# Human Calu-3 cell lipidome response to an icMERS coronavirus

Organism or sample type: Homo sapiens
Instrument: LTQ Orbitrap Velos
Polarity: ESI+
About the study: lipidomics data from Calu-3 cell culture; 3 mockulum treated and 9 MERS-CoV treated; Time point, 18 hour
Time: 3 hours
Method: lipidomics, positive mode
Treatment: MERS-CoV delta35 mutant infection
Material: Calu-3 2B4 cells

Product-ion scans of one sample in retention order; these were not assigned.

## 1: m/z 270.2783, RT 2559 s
88.0795  76 | 96.0967  72 | 112.1108  73 | 123.0826  125 | 157.1649  51 | 170.2066  61 | 184.9798  70 | 188.0940  58 | 206.9839  176 | 210.1819  99 | 211.2011  122 | 212.1117  92 | 214.2430  56 | 228.2643  113 | 235.2210  174 | 242.1366  55 | 252.1959  999 | 253.2774  903

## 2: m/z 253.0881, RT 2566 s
59.0404  299 | 109.0802  44 | 111.0449  41 | 138.0797  68 | 153.1724  42 | 169.0220  102 | 178.2005  57 | 179.1087  51 | 191.1202  41 | 192.9973  477 | 194.9431  689 | 196.1805  169 | 197.1053  55 | 207.1851  65 | 211.0848  585 | 217.2694  171 | 235.1508  999 | 236.2333  193

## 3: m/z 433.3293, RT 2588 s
85.0543  417 | 99.0365  184 | 127.0369  678 | 141.0583  739 | 148.9312  198 | 166.9385  23 | 275.0655  999 | 289.0930  919 | 293.1302  277 | 307.1469  271 | 320.9488  29 | 415.3281  48

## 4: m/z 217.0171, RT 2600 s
115.1484  37 | 128.1462  28 | 129.0741  114 | 133.1243  27 | 144.1675  41 | 147.1628  47 | 155.0824  457 | 157.0025  999 | 157.8687  79 | 161.1884  38 | 171.1192  24 | 173.1583  606 | 174.1149  29 | 175.1096  82 | 175.9634  133 | 189.1542  48 | 199.1119  583 | 200.2159  43

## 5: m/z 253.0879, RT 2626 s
59.0448  227 | 138.0778  122 | 141.0934  50 | 153.1329  51 | 165.1789  52 | 169.0396  60 | 175.0425  84 | 178.1729  70 | 193.0939  447 | 194.9849  603 | 196.1558  201 | 197.1323  53 | 207.1559  85 | 209.1736  62 | 211.0577  578 | 217.1319  154 | 235.1195  999 | 236.1276  138

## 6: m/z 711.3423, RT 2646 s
337.3835  55 | 475.3392  33 | 575.6115  52 | 651.4393  25 | 692.5957  49 | 693.7432  213 | 694.4521  999

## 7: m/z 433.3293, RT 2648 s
85.0272  302 | 99.0464  149 | 127.0261  489 | 141.0271  609 | 148.9474  414 | 275.0751  999 | 275.7292  20 | 289.0731  895 | 293.1322  181 | 307.1526  164 | 320.9548  34 | 322.9889  25 | 415.3894  66 | 416.3278  26

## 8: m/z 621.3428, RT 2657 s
161.0167  46 | 225.0165  155 | 229.0316  88 | 239.0561  188 | 241.1671  34 | 271.2377  52 | 281.2057  41 | 295.1951  37 | 335.2163  76 | 337.2033  138 | 351.2039  35 | 415.2150  999 | 416.2136  108 | 433.2415  44 | 509.2462  156 | 565.3175  498 | 566.3784  31 | 603.5574  40

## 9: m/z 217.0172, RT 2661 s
109.0260  47 | 111.0164  56 | 114.0696  76 | 115.1170  45 | 123.0306  25 | 128.9548  58 | 133.0686  28 | 140.0795  22 | 154.9684  479 | 157.0294  999 | 158.0664  82 | 173.0197  699 | 175.0566  83 | 175.9265  167 | 181.1408  22 | 189.2321  74 | 198.2480  93 | 199.1239  566

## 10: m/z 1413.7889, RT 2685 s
388.1212  56 | 550.1733  112 | 551.1776  57 | 552.1876  73 | 553.1921  38 | 696.2310  166 | 697.2347  129 | 738.5482  54 | 739.5515  85 | 885.6083  62 | 900.6002  81 | 901.6026  178 | 902.6078  49 | 1250.7413  66 | 1265.7369  67 | 1266.7350  623 | 1267.7349  266 | 1413.7915  999

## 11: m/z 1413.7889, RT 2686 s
696.3783  13 | 901.8169  15 | 1266.8431  69 | 1267.8386  39 | 1268.8955  14 | 1413.7971  999

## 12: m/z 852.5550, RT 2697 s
184.0834  863 | 287.0278  323 | 437.3097  109 | 469.3716  89 | 615.2835  137 | 634.4833  112 | 667.6962  88 | 765.5844  999 | 766.5941  145 | 792.5668  154 | 793.5813  123 | 795.4241  89 | 796.5404  100 | 809.9775  337 | 810.6342  135 | 816.8086  133 | 834.6825  712 | 835.7311  104

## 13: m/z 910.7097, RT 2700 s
269.0665  297 | 341.3353  295 | 526.7048  293 | 600.3760  343 | 607.2894  479 | 649.7182  472 | 650.5957  543 | 655.2013  999 | 700.6688  324 | 791.6261  402 | 801.8782  406 | 823.6666  393 | 826.6636  592 | 852.7885  414 | 867.4442  483 | 888.5066  367 | 892.7720  410 | 893.6003  742

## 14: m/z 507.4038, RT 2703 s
253.1825  42 | 409.3090  94 | 425.1759  40 | 431.4115  54 | 434.4808  40 | 435.4000  62 | 447.4605  112 | 448.4268  49 | 450.2571  58 | 465.4135  42 | 471.5482  105 | 472.4742  48 | 488.8033  113 | 489.5013  999 | 490.4132  197

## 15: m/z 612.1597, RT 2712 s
147.0655  475 | 149.0447  999 | 166.9708  26 | 167.0554  92 | 183.8926  25 | 221.0843  197 | 223.0624  49 | 281.0502  148 | 299.0622  81 | 341.0175  152 | 355.0695  111 | 357.0674  84 | 359.0287  92 | 400.9840  517 | 418.9937  112 | 458.9704  88 | 475.0031  318 | 593.3224  26

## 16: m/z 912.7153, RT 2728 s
358.1604  203 | 671.6049  223 | 700.6600  341 | 792.6823  194 | 793.5977  367 | 806.4486  217 | 811.5118  292 | 825.7355  260 | 826.7420  312 | 827.5883  417 | 828.4246  203 | 852.6779  334 | 853.5843  654 | 855.6555  208 | 884.7184  226 | 894.9830  999 | 895.7491  260 | 896.7272  216

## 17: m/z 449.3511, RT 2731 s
85.0589  454 | 86.0267  157 | 99.0501  360 | 100.1116  171 | 141.0059  999 | 142.0301  823 | 143.0238  169 | 148.9734  64 | 149.8898  49 | 288.9896  325 | 290.0891  868 | 291.0983  852 | 307.1613  129 | 308.1689  457 | 309.1583  532 | 389.2485  52 | 391.2965  53 | 431.3354  331

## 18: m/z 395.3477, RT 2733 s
95.0484  105 | 109.1472  98 | 123.0785  89 | 149.1145  58 | 151.1584  101 | 165.1441  68 | 191.2113  56 | 193.2459  50 | 237.1584  63 | 307.3193  60 | 321.3746  63 | 335.2683  205 | 337.2524  55 | 344.9826  54 | 349.3279  98 | 376.7180  61 | 377.4219  999 | 378.4285  110

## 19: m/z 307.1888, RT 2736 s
85.0591  232 | 99.0135  92 | 141.0753  233 | 148.9204  999 | 166.9515  332 | 247.0736  23 | 250.8782  25 | 289.1177  217

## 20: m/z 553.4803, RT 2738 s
409.3761  84 | 427.4172  27 | 463.4499  129 | 481.4764  999 | 535.5187  395 | 536.4637  26

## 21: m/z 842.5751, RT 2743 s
262.3209  103 | 463.3212  170 | 464.4482  88 | 470.4196  122 | 500.4803  82 | 511.2474  88 | 518.6337  124 | 657.7001  999 | 680.6678  174 | 708.1580  115 | 723.7106  132 | 757.3727  83 | 782.6434  142 | 798.6801  95 | 800.3055  100 | 824.7382  330 | 825.5190  161 | 833.8716  109

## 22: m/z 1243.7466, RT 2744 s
506.5497  154 | 518.4201  144 | 617.2880  110 | 787.7921  138 | 861.0043  105 | 875.8677  386 | 929.4302  108 | 1021.1873  135 | 1037.9081  120 | 1078.3523  116 | 1081.6550  156 | 1103.7340  130 | 1129.3583  161 | 1184.1323  443 | 1207.3800  171 | 1224.4526  184 | 1225.8094  999 | 1226.7228  258

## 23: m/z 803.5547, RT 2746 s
203.0480  70 | 204.0749  42 | 219.0891  999 | 220.0876  815 | 221.0811  200 | 562.3483  26 | 729.3097  38 | 730.3817  111 | 784.6801  40 | 786.3140  443

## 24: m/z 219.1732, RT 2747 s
109.1197  38 | 135.1421  67 | 137.1257  39 | 140.9477  25 | 149.1246  43 | 159.0668  128 | 174.2065  26 | 177.2264  42 | 190.9255  26 | 200.1519  38 | 201.2320  137 | 203.1412  999 | 204.1465  26

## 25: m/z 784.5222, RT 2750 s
120.9663  44 | 163.1108  42 | 184.0729  999 | 203.1425  63 | 219.1736  204 | 220.1779  79 | 260.1631  31 | 313.2726  114 | 325.2710  56 | 326.2769  56 | 339.2896  61 | 340.2920  56 | 437.3347  37 | 445.2286  35 | 446.2404  32 | 459.2461  42 | 541.4788  43 | 599.5015  93

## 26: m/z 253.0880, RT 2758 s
59.0085  542 | 97.0967  38 | 138.0237  117 | 151.0789  48 | 152.9779  80 | 168.9007  63 | 174.9545  42 | 179.1029  41 | 189.2175  37 | 193.0144  340 | 194.9810  999 | 196.2517  284 | 207.0611  77 | 211.0009  638 | 217.2430  106 | 234.2105  43 | 235.1543  845 | 236.1867  125

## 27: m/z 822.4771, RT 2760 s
386.1459  118 | 457.2386  61 | 459.2567  202 | 460.3395  227 | 483.3228  278 | 484.3287  300 | 525.4851  63 | 604.4000  940 | 623.6138  999 | 637.5114  99 | 681.8475  62 | 724.6250  134 | 762.6467  108 | 763.5834  84 | 793.3993  192 | 794.1084  60 | 804.3157  326 | 805.0538  92

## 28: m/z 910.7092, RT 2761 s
473.1309  101 | 474.1972  999 | 475.3729  103 | 626.5904  137 | 648.6407  416 | 649.5881  388 | 650.5655  971 | 651.6556  281 | 664.6403  117 | 691.5109  241 | 692.3630  690 | 693.4572  244 | 825.6756  120 | 850.5857  308 | 852.6291  209 | 868.1415  194 | 892.8066  151 | 893.6990  179

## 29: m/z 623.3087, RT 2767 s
249.2788  33 | 267.2260  490 | 321.9877  387 | 337.3213  21 | 339.2645  25 | 434.2419  25 | 511.3144  26 | 535.6306  20 | 563.3919  41 | 565.4910  81 | 566.6435  35 | 567.3641  123 | 587.6484  37 | 604.0743  55 | 604.8294  81 | 606.1286  999 | 606.8501  27

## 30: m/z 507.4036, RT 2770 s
109.1005  73 | 134.0213  46 | 145.9347  37 | 164.1077  55 | 218.1033  41 | 243.0149  73 | 250.7860  41 | 341.0482  48 | 346.8683  105 | 364.8800  64 | 367.0067  44 | 432.3553  42 | 442.6741  45 | 472.4539  134 | 489.4763  999 | 490.4911  226

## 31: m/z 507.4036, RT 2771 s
409.4651  21 | 447.3439  45 | 450.1474  51 | 461.3291  27 | 465.3026  24 | 471.5147  40 | 472.4904  58 | 489.5190  999 | 490.5156  198

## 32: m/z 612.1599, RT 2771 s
119.9493  66 | 135.0801  95 | 167.9793  139 | 207.0325  107 | 223.0634  784 | 225.0412  162 | 229.2843  57 | 266.9986  79 | 281.0505  724 | 282.2756  59 | 299.0615  370 | 311.2939  999 | 355.0690  993 | 356.0692  103 | 357.0675  189 | 391.6777  61 | 550.3284  276 | 574.4066  66

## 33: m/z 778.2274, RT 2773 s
183.9498  847 | 281.0630  139 | 355.1089  156 | 357.0422  80 | 371.0448  184 | 373.0868  140 | 429.0756  145 | 431.1121  190 | 445.1508  101 | 447.0991  156 | 503.1395  166 | 504.0900  164 | 505.1819  423 | 521.1996  102 | 741.5110  91 | 742.5650  149 | 743.1802  999 | 759.5805  123

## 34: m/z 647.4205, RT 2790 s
535.3509  105 | 591.4299  999 | 592.3456  44

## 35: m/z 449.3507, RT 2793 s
85.0549  271 | 86.0364  139 | 99.0150  264 | 100.0818  138 | 141.0627  846 | 142.0949  720 | 143.0716  145 | 148.9706  63 | 149.9747  74 | 150.9862  45 | 289.1777  474 | 290.1768  928 | 291.1421  999 | 307.2860  49 | 308.2296  177 | 309.1877  199 | 391.4632  33 | 431.4049  276

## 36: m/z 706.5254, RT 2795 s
124.9996  21 | 184.0730  999 | 185.0767  268 | 186.0775  108

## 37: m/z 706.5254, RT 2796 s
184.0025  999 | 184.9955  296 | 186.0093  106 | 470.4156  26

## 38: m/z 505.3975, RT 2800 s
123.1013  77 | 137.1752  247 | 154.9947  108 | 293.3249  141 | 309.3388  94 | 323.2538  73 | 324.0514  78 | 389.4074  65 | 393.3312  257 | 439.4582  79 | 441.8026  68 | 445.5382  226 | 446.6990  171 | 455.4800  62 | 459.9045  113 | 463.5176  91 | 487.5834  999 | 488.6633  270

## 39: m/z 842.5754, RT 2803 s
393.0056  85 | 461.2311  85 | 463.3343  194 | 487.2843  222 | 657.6561  582 | 718.5773  81 | 726.6038  88 | 741.6055  999 | 751.5328  157 | 757.6880  101 | 783.7679  109 | 798.4180  96 | 800.5057  127 | 806.4849  117 | 811.8116  92 | 823.6917  82 | 824.6764  424 | 825.7590  117

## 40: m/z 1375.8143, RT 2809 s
512.2839  652 | 699.9821  568 | 723.7917  353 | 728.2812  242 | 791.5315  385 | 823.7439  485 | 833.7958  281 | 990.7209  549 | 1026.8691  271 | 1047.0193  999 | 1073.5431  270 | 1097.4619  345 | 1192.9777  304 | 1228.3958  262 | 1229.5131  620 | 1306.3339  660 | 1357.5323  546 | 1358.2296  335

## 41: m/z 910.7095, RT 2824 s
283.0585  178 | 601.3002  175 | 627.7831  175 | 649.7122  364 | 650.5638  583 | 651.6137  366 | 725.8895  173 | 726.7035  268 | 756.5227  185 | 807.6177  164 | 826.6331  342 | 850.6647  402 | 851.4869  398 | 875.8120  187 | 879.4943  216 | 892.6807  999 | 893.4479  691 | 910.7199  702

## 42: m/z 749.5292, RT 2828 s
91.0535  70 | 93.0689  71 | 148.1056  74 | 170.2092  54 | 184.0729  999 | 185.0763  189 | 198.2336  51 | 266.0598  64 | 371.2962  67 | 450.4154  61 | 523.8521  50 | 654.2194  73

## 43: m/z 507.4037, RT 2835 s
104.9862  257 | 157.0336  296 | 220.1584  279 | 225.0084  431 | 243.0162  856 | 271.0452  528 | 274.7849  292 | 353.1366  299 | 354.0684  370 | 364.8760  454 | 489.4693  999

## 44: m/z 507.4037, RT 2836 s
207.2190  103 | 225.0644  87 | 253.0961  46 | 300.3460  71 | 417.4341  49 | 419.3889  45 | 433.4377  70 | 447.5020  236 | 448.4482  64 | 449.6863  122 | 461.5508  87 | 462.4682  104 | 465.3460  56 | 471.5656  82 | 488.5474  165 | 489.4646  999 | 490.4594  223 | 491.3964  45

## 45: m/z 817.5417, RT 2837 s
163.1113  60 | 184.0732  25 | 198.9738  137 | 219.1738  999 | 308.1235  31

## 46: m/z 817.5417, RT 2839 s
179.1478  20 | 198.9221  63 | 203.0890  51 | 219.1304  999 | 219.8768  31 | 520.1847  27 | 526.3828  119 | 535.6118  40 | 537.4485  29 | 576.2410  168 | 631.9113  64 | 632.5262  149 | 688.3859  357 | 742.6382  33 | 743.8563  190 | 744.5590  764 | 799.8141  81 | 800.7990  78

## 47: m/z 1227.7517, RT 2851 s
533.0069  349 | 602.4457  318 | 606.5345  312 | 719.9459  356 | 727.7843  292 | 889.4640  272 | 954.8274  308 | 959.3312  480 | 1025.1722  281 | 1065.8552  608 | 1084.6317  766 | 1142.5883  999 | 1167.3029  348 | 1168.6782  313 | 1169.6886  387 | 1191.4747  315 | 1209.9014  732 | 1210.9779  328

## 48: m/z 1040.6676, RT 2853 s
518.7283  81 | 536.6426  402 | 581.4890  36 | 684.3575  40 | 847.8489  48 | 860.6857  292 | 878.2408  127 | 878.8462  51 | 904.6198  36 | 929.6586  133 | 930.6293  36 | 955.7366  264 | 959.6213  36 | 978.9758  36 | 981.4675  67 | 984.6124  53 | 1022.6748  999 | 1023.2780  79

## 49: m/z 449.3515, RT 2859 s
85.0981  276 | 86.0275  141 | 99.1197  244 | 100.0929  117 | 141.0432  757 | 142.0450  636 | 143.0582  204 | 148.9518  273 | 149.9620  198 | 150.9777  141 | 168.0228  88 | 289.2247  389 | 290.1963  958 | 291.1533  999 | 308.1789  372 | 309.1736  361 | 337.3296  90 | 431.4016  262

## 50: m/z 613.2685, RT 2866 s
239.1495  518 | 269.1681  35 | 327.2618  499 | 339.9840  259 | 594.5167  36 | 596.1292  999

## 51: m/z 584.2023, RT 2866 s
237.0808  209 | 238.0713  82 | 239.0741  137 | 313.1230  25 | 373.1496  44 | 535.1826  999

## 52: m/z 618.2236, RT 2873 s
430.3858  68 | 447.4931  67 | 469.3574  78 | 518.5626  62 | 555.6145  82 | 557.4283  151 | 558.5447  129 | 559.5958  169 | 560.5565  192 | 573.7823  86 | 576.8098  106 | 580.0325  62 | 581.5446  92 | 582.6154  71 | 583.4769  74 | 599.5630  739 | 600.5394  999 | 601.3312  284

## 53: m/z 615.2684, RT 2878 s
221.2296  27 | 239.2042  451 | 240.1833  125 | 241.1797  144 | 269.2535  29 | 270.2983  22 | 327.2714  365 | 328.2748  460 | 329.2854  74 | 339.9014  58 | 341.8036  248 | 382.4106  23 | 573.0701  25 | 595.8172  21 | 596.4485  52 | 597.5851  365 | 598.3626  999

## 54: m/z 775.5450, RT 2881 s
95.0853  90 | 100.8548  65 | 107.9661  53 | 173.0262  57 | 184.0730  999 | 185.0771  166 | 237.0095  53 | 307.0965  57 | 339.2892  682 | 355.9448  50 | 367.1552  52 | 395.0423  55 | 416.0560  55 | 477.0903  58 | 517.2969  52 | 539.7156  78 | 576.5048  123 | 605.2270  59

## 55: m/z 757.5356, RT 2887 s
155.0104  58 | 184.0731  999 | 185.0769  309 | 186.0776  225 | 339.2885  125

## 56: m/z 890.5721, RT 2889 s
268.9801  34 | 286.9899  999 | 287.9930  167 | 304.9996  61 | 728.4752  32

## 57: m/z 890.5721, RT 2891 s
183.8649  20 | 286.9016  999 | 287.9536  211 | 609.4510  33 | 626.3656  29 | 728.5159  35 | 752.6351  20 | 789.5834  47 | 803.4424  39 | 830.4883  30 | 831.3022  21 | 832.7651  25 | 846.4313  22 | 862.9741  20 | 872.6442  130 | 874.0137  44

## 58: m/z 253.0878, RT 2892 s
59.0420  454 | 97.0193  74 | 123.0717  92 | 137.0461  75 | 138.0808  73 | 168.8555  69 | 175.0815  67 | 177.0598  57 | 178.1561  55 | 179.1381  51 | 193.0728  411 | 195.0198  944 | 196.1655  249 | 207.2048  127 | 211.0444  742 | 217.2288  153 | 235.1457  999 | 236.2263  152

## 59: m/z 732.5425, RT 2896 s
183.9687  999 | 184.9505  249 | 185.9738  107 | 591.6968  27 | 714.5658  57

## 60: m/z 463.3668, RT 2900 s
85.0394  320 | 99.0204  308 | 141.0532  637 | 142.0290  466 | 155.0477  249 | 156.0927  248 | 289.1256  274 | 290.1447  577 | 291.1393  516 | 304.2443  373 | 305.1912  539 | 308.2655  317 | 309.1779  452 | 322.2562  237 | 323.2126  337 | 351.1937  565 | 445.4442  999 | 446.3042  391
